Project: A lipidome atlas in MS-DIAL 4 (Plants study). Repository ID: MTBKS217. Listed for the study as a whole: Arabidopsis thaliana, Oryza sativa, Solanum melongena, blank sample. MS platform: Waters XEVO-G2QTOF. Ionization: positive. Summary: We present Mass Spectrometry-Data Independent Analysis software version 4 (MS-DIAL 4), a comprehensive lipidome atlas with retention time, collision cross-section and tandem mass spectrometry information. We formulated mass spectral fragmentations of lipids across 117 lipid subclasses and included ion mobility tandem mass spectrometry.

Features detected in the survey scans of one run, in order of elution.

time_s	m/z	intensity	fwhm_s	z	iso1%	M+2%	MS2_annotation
210	614.428	9.8e3	11	-	-	-
210	725.494	6.9e3	11	-	-	-
212	585.451	2.2e5	11	-	-	-
212	748.505	1.8e4	11	-	-	-
212	335.257	1.2e4	9	-	-	-
214	764.530	3.8e6	7	1	59	16
214	1525.033	3.8e4	11	-	-	-
214	835.542	2.6e4	15	-	-	-
217	778.536	2.0e6	9	1	46	12	PC 36:6, C44H76NO8P [M+H]+
217	760.510	4.1e5	11	-	-	-
217	1523.022	2.4e4	6	1	38	-
217	876.562	4.5e3	11	-	-	-
219	740.525	3.2e4	8	1	47	-
221	762.526	3.6e5	9	1	45	-	PG 34:3, C40H73O10P [M+NH4]+
221	726.505	8.2e4	6	1	46	-	PC 32:4, C40H72NO8P [M+H]+
221	745.499	8.2e4	11	1	43	-
221	728.519	7.8e4	11	1	41	10	PC 32:3, C40H74NO8P [M+H]+
221	573.486	6.4e4	11	1	43	-
221	930.614	4.4e4	6	-	-	-
221	597.489	3.7e3	11	-	-	-
221	804.557	3.1e3	13	-	-	-
223	754.536	1.4e5	9	1	48	-
223	551.423	1.1e5	7	1	41	10
223	568.426	5.2e4	9	1	54	-
223	848.580	4.9e3	31	-	-	-
223	424.792	4.5e3	7	-	-	-
223	1475.021	3.2e3	19	-	-	-
225	766.545	6.8e5	7	1	47	-
225	956.629	3.7e5	9	-	-	-
225	852.558	7.6e4	7	1	48	-
225	587.467	3.2e4	7	-	-	-
225	700.489	1.5e4	9	1	34	-
225	807.570	1.3e4	15	-	-	-
225	1463.013	9.8e3	9	-	-	-
225	712.489	4.9e3	7	-	-	-
225	750.523	3.1e3	11	-	-	-
228	780.552	2.8e6	7	1	50	13	PC 36:5, C44H78NO8P [M+H]+
228	742.539	3.6e4	13	1	52	-
228	1527.055	1.3e4	9	1	36	-
228	838.609	6.9e3	11	1	54	-
230	792.560	3.1e6	9	1	54	15
230	1515.046	2.9e4	11	1	56	32
230	796.571	1.6e4	13	-	-	-
230	1465.022	1.1e4	6	1	67	-
230	335.258	1.1e4	11	-	-	-
230	731.540	9.9e3	13	-	-	-
230	1519.053	5.8e3	11	1	35	-
232	764.541	1.7e5	9	1	47	-	PG 34:2, C40H75O10P [M+NH4]+
232	702.505	5.5e4	9	1	47	11
232	728.522	4.2e4	6	1	42	-
232	747.516	4.1e4	8	1	43	-
232	575.502	3.4e4	9	1	43	7
232	806.567	1.9e4	6	-	-	-
232	1485.015	1.4e4	11	-	-	-
232	427.376	7.1e3	13	-	-	-
232	1503.038	5.4e3	13	-	-	-
232	688.487	4.0e3	13	-	-	-
234	932.629	9.1e5	8	1	51	-
234	1477.046	1.7e4	11	-	-	-
234	429.372	1.6e4	13	1	28	-
234	1467.036	1.5e4	11	1	97	-
234	1442.027	9.9e3	6	1	59	-
236	756.553	3.7e6	9	1	56	14	PC 34:3, C42H78NO8P [M+H]+
236	768.560	1.6e5	9	1	49	-
236	958.645	6.7e4	7	-	-	-
236	1507.076	2.0e4	7	1	90	-
236	757.474	1.1e4	11	-	-	-
236	1504.065	7.0e3	11	1	77	-
236	1536.097	3.4e3	7	-	-	-
238	782.568	2.1e6	7	1	47	13
238	1538.114	7.3e4	11	-	-	-
238	744.553	3.5e4	13	1	42	10
241	714.505	8.9e5	9	-	-	-	PE 34:3, C39H72NO8P [M+H]+
241	794.575	8.0e5	7	1	47	14
241	1429.008	6.4e4	7	-	-	-
241	1492.049	3.3e4	13	-	-	-
241	615.496	3.2e4	11	-	-	-
241	1496.066	2.8e4	9	-	-	-
241	1470.055	2.4e4	9	1	61	25
241	1469.058	1.2e4	7	-	-	-
241	1494.060	7.1e3	9	1	43	-
241	1533.098	6.4e3	7	1	89	-
241	840.620	5.5e3	11	1	77	-
243	740.521	4.8e5	13	-	-	-	PE 36:4, C41H74NO8P [M+H]+
243	1455.024	2.3e4	9	1	49	-
243	1489.042	9.0e3	11	-	-	-
243	1483.053	5.7e3	15	-	-	-
243	1522.077	5.7e3	9	1	81	-
243	1464.035	5.0e3	11	-	-	-
243	798.580	3.4e3	13	-	-	-
243	688.497	3.3e3	15	-	-	-
245	934.644	4.5e5	6	1	52	-
245	732.552	6.6e4	8	1	42	11
245	808.582	6.0e4	8	-	-	-
245	767.560	3.7e4	11	-	-	-
245	577.517	2.1e4	11	-	-	-
245	749.530	2.0e4	6	1	51	-
247	1445.045	3.4e3	18	1	77	-
247	393.277	3.3e3	6	-	-	-
247	850.594	3.2e3	16	1	54	-
249	758.567	3.3e6	9	1	52	13	PC 34:2, C42H80NO8P [M+H]+
249	1516.127	1.6e5	11	-	-	-
249	816.621	1.2e4	9	-	-	-
249	690.505	4.2e3	13	1	44	-
249	1514.106	3.5e3	7	-	-	-
251	770.574	3.1e5	9	-	-	-
251	1474.081	4.1e4	7	-	-	-
251	758.481	2.0e4	11	-	-	-
251	1511.109	1.4e4	7	1	92	-
251	728.522	1.2e4	11	1	35	-
251	730.535	8.2e3	13	-	-	-
251	1542.136	7.1e3	11	1	92	-
251	1471.065	5.5e3	11	1	78	44
251	868.639	4.2e3	13	-	-	-
251	754.544	4.1e3	13	-	-	-
251	841.589	3.2e3	16	-	-	-
254	716.521	1.1e6	9	1	43	10	PE 34:2, C39H74NO8P [M+H]+
254	1500.097	1.3e4	7	1	96	-
254	746.568	9.5e3	13	1	58	-
256	797.595	8.5e4	7	1	31	-
256	960.661	7.7e4	9	1	55	-
256	910.646	2.7e4	11	-	-	-
256	439.449	1.7e4	6	-	-	-
256	706.538	6.7e3	8	-	-	-
256	919.554	6.6e3	15	1	32	-
256	392.776	4.0e3	9	-	-	-
256	554.515	3.6e3	13	-	-	-
256	963.672	3.3e3	13	-	-	-
258	842.630	7.1e3	11	1	56	-
258	1569.151	5.3e3	6	-	-	-
258	1526.100	5.0e3	11	1	68	-
258	784.412	3.5e3	13	-	-	-
260	784.583	8.0e5	10	1	47	13
260	936.661	1.6e5	6	-	-	-
260	630.508	1.4e5	8	1	44	-	DG 36:6, C39H64O5 [M+NH4]+
260	810.598	4.8e4	8	1	49	-
260	734.567	3.6e4	8	1	46	-
260	923.522	4.1e3	13	-	-	-
260	826.597	4.0e3	8	1	48	-
262	742.536	1.7e5	8	1	47	13	PE 36:3, C41H76NO8P [M+H]+
262	812.613	4.8e4	10	1	43	-
262	748.583	2.7e4	13	-	-	-
262	397.381	5.8e3	8	-	-	-
262	421.440	4.4e3	13	1	24	-
262	613.484	3.8e3	8	-	-	-
262	750.594	3.0e3	9	-	-	-
264	760.582	5.3e5	9	1	46	13	PC 34:1, C42H82NO8P [M+H]+
264	772.589	1.7e5	9	1	49	35	C43H83NO8P+
264	430.379	2.8e4	9	-	-	-
264	868.654	1.9e4	15	1	61	18
264	429.372	1.8e4	11	-	-	-
264	730.537	1.6e4	9	1	47	-
264	926.531	3.3e3	9	-	-	-
266	925.518	3.4e3	13	-	-	-
269	962.680	2.5e4	8	1	51	21
269	718.536	2.3e4	6	-	-	-	PE 34:1, C39H76NO8P [M+H]+
269	437.435	3.0e3	12	-	-	-
269	720.547	2.9e3	8	-	-	-
271	907.520	1.0e6	8	1	72	-
271	910.526	1.3e5	10	1	28	6
271	906.514	2.6e4	10	-	-	-
271	568.428	3.7e3	8	-	-	-
271	606.506	3.5e3	12	1	37	-
271	921.502	2.9e3	14	1	85	-
274	786.599	3.7e5	8	1	48	14	C44H85NO8P+
274	798.607	2.4e4	15	1	49	-
274	896.671	8.1e3	8	1	58	18
274	840.652	3.3e3	8	-	-	-
276	632.524	1.5e5	8	1	44	10	DG 36:5, C39H66O5 [M+NH4]+
276	812.613	2.3e4	14	1	46	-	PC 38:3, C46H86NO8P [M+H]+
276	637.480	5.7e3	9	-	-	-
276	673.553	4.9e3	9	-	-	-
276	967.544	3.3e3	9	1	75	-
278	744.552	7.4e4	7	1	48	-
278	938.675	2.1e4	7	1	53	-
278	814.627	1.6e4	9	1	41	19
278	615.497	5.7e3	9	-	-	-
278	748.596	2.8e3	14	-	-	-
281	780.556	9.3e3	14	-	-	-
281	824.622	6.2e3	9	1	44	-
281	597.485	3.1e3	9	-	-	-
283	774.606	8.2e4	8	1	51	-
283	421.440	3.5e3	10	-	-	-
285	905.575	8.0e3	12	1	41	-
285	569.433	5.9e3	11	1	36	-
287	907.520	1.2e5	7	1	71	42
287	776.614	3.5e4	7	1	48	16
287	568.425	4.5e3	9	-	-	-
289	770.568	7.8e3	14	1	44	-
290	608.523	2.2e5	7	1	40	10
290	591.498	1.0e4	9	-	-	-
290	649.549	9.2e3	12	-	-	-
290	800.618	8.3e3	9	1	51	53
290	527.480	3.7e3	13	-	-	-
292	842.669	2.0e5	7	1	55	16	C48H92NO10+
292	816.653	6.3e4	7	1	51	-
292	788.614	4.2e4	9	1	48	15	PC 36:1, C44H86NO8P [M+H]+
292	680.617	7.7e3	6	-	-	-
294	634.538	1.4e5	8	1	42	11
294	573.486	7.7e3	6	-	-	-
294	675.565	6.3e3	8	-	-	-
294	864.649	5.9e3	7	1	63	22
294	439.450	4.6e3	6	-	-	-
294	676.578	4.5e3	8	-	-	-
296	617.512	5.5e3	9	-	-	-
296	896.667	3.8e3	11	-	-	-
298	891.525	5.5e4	7	1	78	42
298	451.356	8.9e3	4	-	-	-
298	639.492	4.7e3	9	1	36	-
298	778.620	4.3e3	9	-	-	-
298	610.184	2.8e3	3	-	-	-
298	949.584	2.8e3	6	1	69	39
299	890.517	1.2e4	5	-	-	-
299	904.564	3.4e3	7	-	-	-
300	826.674	4.6e3	4	-	-	-
300	852.648	3.3e3	7	-	-	-
301	814.631	9.4e3	9	1	51	29
301	660.554	7.1e3	7	1	35	18
302	815.628	4.9e3	6	1	55	-
302	550.481	4.8e3	6	1	34	-
302	533.456	7.2e3	5	1	37	-
302	463.414	3.9e3	4	1	23	-
302	552.497	3.2e3	3	1	28	-
302	810.598	6.0e3	4	1	49	-
302	535.471	5.8e3	4	-	-	-
302	429.372	5.4e3	18	1	34	8
303	622.539	2.9e3	3	1	31	-
304	772.583	1.4e4	5	1	50	15
305	856.686	1.0e4	6	1	55	-
305	830.668	8.0e3	6	1	50	12
305	903.561	6.2e3	8	-	-	-
305	909.529	6.0e3	9	1	74	-
305	1022.601	4.1e3	5	1	71	-
305	313.273	3.7e3	8	-	-	-
307	610.539	2.1e5	7	1	41	9	DG 34:2, C37H68O5 [M+NH4]+
307	663.453	4.7e4	7	1	47	11
307	680.479	3.3e4	7	1	51	-	C42H67NO4P+
307	651.567	6.9e3	5	-	-	-
307	722.509	6.1e3	7	1	46	-
307	631.470	3.7e3	8	-	-	-
308	615.496	1.2e4	8	1	48	-
308	925.529	3.7e3	7	1	74	-
308	593.512	3.0e3	9	-	-	-
310	535.471	2.2e4	7	1	35	-
310	575.502	1.5e4	7	-	-	-
310	996.713	9.7e3	5	1	71	-
310	826.673	6.4e3	7	-	-	-
310	638.563	5.6e3	9	-	-	-
312	885.550	1.8e5	7	1	61	20
312	636.554	4.8e4	7	-	-	-	DG 36:3, C39H70O5 [M+NH4]+
312	552.429	6.7e3	9	-	-	-
312	804.647	5.9e3	5	-	-	-
312	840.648	3.2e3	9	-	-	-
315	894.431	3.1e4	9	1	66	-
315	1340.809	5.4e3	5	2	98	-
315	680.616	3.8e3	13	1	60	-
317	893.540	1.8e6	9	1	70	36
317	895.632	1.6e4	5	-	-	-
317	894.635	1.4e4	5	-	-	-
317	894.904	1.3e4	5	-	-	-
317	893.922	1.1e4	5	-	-	-
317	895.892	9.5e3	7	-	-	-
317	892.533	1.4e5	7	-	-	-
317	937.532	7.5e3	9	1	72	39
317	893.259	4.2e3	7	-	-	-
317	891.524	3.7e3	13	-	-	-
317	798.609	3.3e3	17	-	-	-
319	907.522	7.1e3	13	1	89	-
319	570.441	6.5e3	10	-	-	-
319	951.591	3.6e3	15	-	-	-
321	844.685	1.2e5	6	1	54	1	C48H93NO10 [M+H]+
321	552.431	3.4e4	18	1	49	14
321	870.700	2.5e4	6	1	51	-
321	580.543	2.1e4	8	1	46	-
321	812.616	5.0e3	9	-	-	-
321	682.628	4.4e3	7	-	-	-
321	847.695	4.3e3	6	-	-	-
324	662.571	2.3e4	10	1	47	-	C41H76NO5+
324	852.667	1.1e4	8	-	-	-
326	954.571	6.2e3	8	1	62	-
326	782.644	4.2e3	8	-	-	-
326	682.633	3.6e3	13	1	49	-
326	586.540	3.5e3	10	-	-	-
326	652.565	2.8e3	7	-	-	-
327	612.557	2.2e4	7	1	45	-	DG 34:1, C37H70O5 [M+NH4]+
327	828.695	5.7e3	7	-	-	-
331	784.660	8.0e4	9	1	57	15
331	749.623	3.2e4	8	1	57	-
331	535.428	1.4e4	14	1	44	-
331	545.505	1.1e4	11	1	46	-
331	875.534	4.4e3	9	1	57	-
331	1029.702	4.4e3	6	-	-	-
331	766.637	4.0e3	9	-	-	-
331	867.545	3.7e3	8	-	-	-
333	1024.748	5.4e4	9	1	63	22
333	800.616	4.3e4	9	1	51	-	PE 40:2, C45H86NO8P [M+H]+
333	826.632	2.3e4	9	1	55	-	PE 42:3, C47H88NO8P [M+H]+
333	840.673	1.4e4	7	1	57	40
333	858.704	1.1e4	7	1	53	-
333	578.519	4.9e3	12	-	-	-
333	561.487	3.7e3	9	-	-	-
335	893.543	2.8e5	8	1	74	41
335	491.444	3.4e4	8	1	35	-
335	638.572	2.7e4	10	1	45	9	DG 36:2, C39H72O5 [M+NH4]+
337	892.536	1.8e4	8	-	-	-
339	664.587	5.3e4	9	1	43	12	DG 38:3, C41H74O5 [M+NH4]+
341	563.502	2.7e4	7	1	38	-
342	854.685	1.2e5	7	1	56	20	C53H92NO7+
342	590.550	4.2e3	9	-	-	-
345	682.633	7.6e4	7	1	45	10	C42H83NO5 [M+H]+
345	868.676	7.1e3	9	1	38	15
345	816.659	5.4e3	9	-	-	-
345	629.550	3.5e3	11	-	-	-
346	826.632	2.2e4	7	1	48	-	PE 42:3, C47H88NO8P [M+H]+
348	872.718	8.8e4	8	1	55	16	C50H97NO10 [M+H]+
348	1026.765	2.2e4	7	1	56	22
348	898.731	9.2e3	8	1	52	17
348	894.701	6.0e3	7	-	-	-
348	814.633	5.3e3	7	-	-	-
349	869.557	3.3e4	8	1	62	-
349	1000.756	5.9e3	12	1	48	-
349	887.569	5.0e3	10	1	65	20
349	690.599	4.2e3	11	1	30	-
351	842.684	1.6e4	6	1	60	19
353	1052.776	3.6e4	5	1	69	28
353	1057.735	5.1e3	10	1	60	-
353	816.670	3.7e3	4	-	-	-
354	959.626	4.6e3	5	-	-	-
355	830.685	3.9e4	5	1	59	14	C51H92NO7+
355	684.648	8.5e3	5	-	-	-
357	517.295	3.0e3	6	-	-	-
358	640.587	1.1e4	9	1	47	14	DG 36:1, C39H74O5 [M+NH4]+
358	692.653	4.3e3	8	-	-	-
360	856.702	1.1e5	7	1	61	20	*OCC1OC(OC2CCC3(C)C(=CCC4C3CCC3(C)C(C(C)CCC(CC)C(C)C)CCC43)C2)C(O)C(O)C1O with * = one 18:2 acyl chain, C53H90O7 [M+NH4]+
360	798.641	1.2e4	9	1	59	-
360	407.364	3.2e3	10	-	-	-
362	828.646	6.3e4	9	1	51	20	PE 42:2, C47H90NO8P [M+H]+
362	1002.764	1.5e4	9	1	59	-
362	667.609	8.3e3	12	-	-	-
362	870.695	4.9e3	14	-	-	-
365	818.685	6.8e4	8	1	56	17	Glucopyranoside, (3beta,24R)-ergost-5-en-3-yl, 6-hexadecanoate, C50H88O7 [M+NH4]+
367	519.475	7.7e4	8	1	40	8
367	1028.778	5.0e3	14	1	26	-
367	648.533	3.6e3	10	1	54	-
369	871.571	3.0e6	8	1	63	18
369	872.454	5.2e4	10	-	-	-
369	873.661	2.3e4	8	-	-	-
369	873.418	1.2e4	8	-	-	-
369	871.893	1.0e4	8	-	-	-
369	561.487	3.7e3	8	-	-	-
369	929.627	2.8e3	14	-	-	-
370	871.464	3.8e4	12	-	-	-
370	648.606	3.4e4	7	1	52	-
370	844.701	4.4e3	10	1	47	-
370	692.614	3.6e3	12	1	70	-
372	591.532	1.6e4	12	1	39	-
372	747.606	9.0e3	16	1	54	-
374	832.700	2.4e5	9	1	56	18	Sitoindoside I, C51H90O7 [M+NH4]+
374	782.642	3.7e4	9	1	56	21
374	569.434	1.2e4	12	1	32	-
374	397.382	1.1e4	9	-	-	-
374	568.426	8.3e3	9	-	-	-
374	837.654	4.8e3	11	-	-	-
374	165.127	3.2e3	7	-	-	-
376	900.749	2.1e4	7	1	59	-
376	595.564	8.1e3	7	-	-	-
376	842.664	5.2e3	7	-	-	-
376	568.565	4.5e3	9	1	33	-
379	440.482	6.4e4	7	1	34	-	C29H62NO+
379	423.455	2.7e4	9	-	-	-
379	858.717	1.6e4	10	1	57	16	C53H96NO7+
379	871.394	4.1e3	12	-	-	-
381	894.548	6.1e3	8	-	-	-
381	1460.963	5.4e3	10	1	83	42
383	1030.792	1.0e4	10	-	-	-
383	609.556	8.2e3	6	1	40	-
383	587.596	6.6e3	5	-	-	-
383	533.494	4.3e3	7	-	-	-
385	409.382	8.2e3	11	-	-	-
386	648.608	2.4e4	6	1	46	-
386	908.734	3.5e3	8	-	-	-
387	1056.808	3.4e3	6	-	-	-
389	546.524	1.0e5	7	-	-	-	C36H68NO2+
389	268.227	3.5e4	7	-	-	-
389	529.497	2.0e4	7	1	44	-
389	694.664	1.9e4	7	1	50	-
389	491.480	4.3e3	7	-	-	-
391	552.431	1.0e4	21	-	-	-
391	784.657	3.5e3	13	1	58	-
393	553.439	2.8e4	21	1	38	8
393	680.597	2.4e4	9	1	46	13
393	856.678	4.6e3	7	-	-	-
395	1462.972	5.4e3	9	1	85	-
396	782.642	7.0e3	13	1	60	-
397	814.670	5.8e3	6	1	56	17
397	615.533	3.4e3	7	-	-	-
398	547.508	5.7e4	5	1	41	9
398	605.560	3.3e3	8	-	-	-
399	1032.826	4.3e3	8	1	61	23
399	630.580	3.4e3	6	-	-	-
